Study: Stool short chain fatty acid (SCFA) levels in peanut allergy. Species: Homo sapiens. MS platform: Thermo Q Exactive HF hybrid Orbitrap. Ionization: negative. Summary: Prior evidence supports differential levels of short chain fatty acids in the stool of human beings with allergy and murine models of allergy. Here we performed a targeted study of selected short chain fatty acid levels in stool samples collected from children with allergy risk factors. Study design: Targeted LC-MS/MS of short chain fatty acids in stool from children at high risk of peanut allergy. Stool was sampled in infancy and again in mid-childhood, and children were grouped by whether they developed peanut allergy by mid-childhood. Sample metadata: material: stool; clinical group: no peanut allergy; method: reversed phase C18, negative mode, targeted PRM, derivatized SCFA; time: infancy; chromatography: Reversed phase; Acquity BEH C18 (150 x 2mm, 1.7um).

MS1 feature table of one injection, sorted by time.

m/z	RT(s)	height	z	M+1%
180.812	350	7.4e3	-	-
185.081	350	7.3e3	-	-
216.869	350	6.8e3	-	-
345.865	350	6.1e3	-	-
225.916	351	1.4e4	-	-
314.851	351	9.5e3	-	-
267.887	351	7.2e3	-	-
186.914	351	6.5e3	-	-
248.900	351	6.1e3	-	-
262.851	351	1.6e4	-	-
234.158	351	1.1e4	-	-
229.937	351	7.6e3	-	-
184.897	351	6.4e3	-	-
225.062	351	6.0e3	-	-
192.890	351	1.4e4	-	-
155.865	351	1.3e4	-	-
259.856	351	1.3e4	-	-
209.921	351	1.2e4	-	-
177.040	351	8.4e3	-	-
265.911	352	2.2e4	-	-
332.933	352	6.7e3	-	-
202.997	352	6.0e3	-	-
175.924	352	6.0e3	-	-
164.035	352	6.4e3	-	-
160.982	352	5.8e3	-	-
235.862	352	2.8e4	-	-
154.014	352	1.1e4	-	-
151.039	352	1.1e4	-	-
158.082	352	7.7e3	-	-
159.066	352	7.3e3	-	-
218.982	352	6.9e3	-	-
183.006	352	6.6e3	-	-
287.089	352	5.7e3	-	-
251.864	353	1.4e4	-	-
363.870	353	6.0e3	-	-
315.095	353	1.5e4	-	-
154.898	353	6.0e3	-	-
302.046	353	9.9e3	-	-
320.087	353	7.2e3	-	-
255.858	353	6.0e3	-	-
342.825	354	1.3e4	-	-
193.932	354	1.1e4	-	-
290.991	354	6.0e3	-	-
233.024	354	5.6e3	-	-
288.076	354	2.7e4	-	-
290.073	354	8.4e3	-	-
314.874	354	8.1e3	-	-
163.846	354	6.5e3	-	-
260.005	354	5.6e3	-	-
210.983	354	7.4e3	-	-
264.860	354	7.3e3	-	-
290.854	354	6.2e3	-	-
223.848	354	5.7e3	-	-
185.006	354	7.7e3	-	-
253.861	355	1.7e4	-	-
213.873	355	1.5e4	-	-
175.825	355	6.6e3	-	-
238.995	355	5.9e3	-	-
301.012	355	5.5e3	-	-
174.998	355	1.0e4	-	-
221.842	355	8.4e3	-	-
170.833	356	2.3e4	-	-
219.845	356	1.1e4	-	-
189.870	356	1.4e4	-	-
219.931	356	7.1e3	-	-
191.931	356	6.0e3	-	-
327.860	356	6.0e3	-	-
159.938	356	5.6e3	-	-
168.836	356	1.8e4	-	-
317.945	356	6.1e3	-	-
150.998	356	5.9e3	-	-
161.002	356	6.2e3	-	-
174.828	356	6.0e3	-	-
416.242	357	6.0e3	-	-
231.009	357	5.7e3	-	-
219.862	357	2.1e4	-	-
177.865	357	7.5e3	-	-
345.865	357	6.5e3	-	-
213.887	357	6.4e3	-	-
179.034	357	6.1e3	-	-
195.002	357	5.8e3	-	-
216.872	357	5.7e3	-	-
164.897	358	1.3e4	-	-
209.921	358	1.0e4	-	-
291.074	358	1.0e4	-	-
215.887	358	7.0e3	-	-
295.882	358	8.5e3	-	-
330.095	358	7.1e3	-	-
337.080	358	6.6e3	-	-
277.095	358	6.6e3	-	-
243.009	358	5.9e3	-	-
189.132	358	2.9e4	-	-
221.104	358	7.8e3	-	-
200.997	358	2.5e4	-	-
269.926	359	5.9e3	-	-
182.977	359	5.9e3	-	-
339.909	359	1.4e4	-	-
269.845	359	6.8e3	-	-
287.089	359	5.7e3	-	-
166.943	359	5.7e3	-	-
211.003	359	8.8e3	-	-
293.126	359	8.3e3	-	-
267.848	359	3.0e4	-	-
369.906	359	6.5e3	-	-
321.943	360	7.5e3	-	-
227.913	360	6.0e3	-	-
237.898	360	5.8e3	-	-
369.862	360	5.7e3	-	-
320.904	361	6.6e3	-	-
159.938	361	5.8e3	-	-
359.872	361	6.2e3	-	-
265.131	361	1.7e4	-	-
305.918	361	9.5e3	-	-
187.894	362	6.9e3	-	-
211.831	362	1.3e4	-	-
234.929	362	6.7e3	-	-
259.910	362	6.2e3	-	-
189.132	363	1.3e4	-	-
154.990	363	6.6e3	-	-
290.991	363	5.7e3	-	-
318.875	364	5.6e3	-	-
309.880	364	9.6e3	-	-
261.135	364	1.3e4	-	-
240.994	364	6.9e3	-	-
175.018	364	5.7e3	-	-
381.020	364	6.6e3	-	-
182.896	364	6.2e3	-	-
267.887	364	5.7e3	-	-
372.903	364	5.5e3	-	-
323.100	365	8.5e3	-	-
314.082	365	7.0e3	-	-
332.933	365	6.7e3	-	-
411.855	365	6.3e3	-	-
362.184	365	2.0e4	-	-
194.855	365	6.6e3	-	-
184.897	365	6.2e3	-	-
229.901	365	5.6e3	-	-
235.991	366	2.6e4	-	-
207.984	366	9.9e3	-	-
236.878	366	6.6e3	-	-
235.860	366	1.6e4	-	-
153.996	366	8.0e3	-	-
231.871	367	6.8e3	-	-
154.898	367	6.3e3	-	-
265.890	367	1.6e4	-	-
166.926	367	7.3e3	-	-
389.124	367	6.9e3	-	-
301.012	368	5.9e3	-	-
173.829	368	3.1e4	-	-
363.870	368	5.8e3	-	-
183.007	368	5.5e3	-	-
363.029	369	5.7e3	-	-
359.872	369	7.0e3	-	-
191.145	369	6.4e3	-	-
336.168	370	7.0e3	-	-
172.831	370	6.0e3	-	-
169.050	370	5.7e3	-	-
408.209	370	9.2e3	-	-
186.914	370	5.6e3	-	-
321.114	370	2.5e4	-	-
419.013	370	8.1e3	-	-
421.011	370	7.5e3	-	-
182.977	370	5.6e3	-	-
443.182	370	1.0e4	-	-
195.924	371	6.6e3	-	-
470.201	371	5.9e3	-	-
352.163	371	8.4e3	-	-
353.857	371	7.4e3	-	-
272.921	371	5.6e3	-	-
234.052	371	9.2e3	-	-
168.991	371	6.6e3	-	-
264.860	371	6.0e3	-	-
353.959	372	1.6e4	-	-
355.957	372	1.0e4	-	-
320.064	372	9.5e3	-	-
241.102	372	7.4e3	-	-
218.982	372	7.1e3	-	-
319.888	372	5.8e3	-	-
259.816	372	2.1e4	-	-
179.892	373	6.6e3	-	-
174.828	373	6.2e3	-	-
191.931	373	6.1e3	-	-
236.878	373	6.6e3	-	-
248.900	373	5.6e3	-	-
235.990	374	2.6e4	-	-
242.080	374	5.7e3	-	-
174.997	374	8.0e3	-	-
372.903	374	5.9e3	-	-
158.082	374	6.4e3	-	-
211.003	374	6.2e3	-	-
242.875	375	6.3e3	-	-
379.821	375	5.8e3	-	-
187.894	375	6.5e3	-	-
182.896	375	6.1e3	-	-
153.016	375	7.0e3	-	-
273.924	375	6.7e3	-	-
231.871	376	5.9e3	-	-
243.009	376	5.8e3	-	-
309.085	376	1.1e4	-	-
336.168	377	1.1e4	-	-
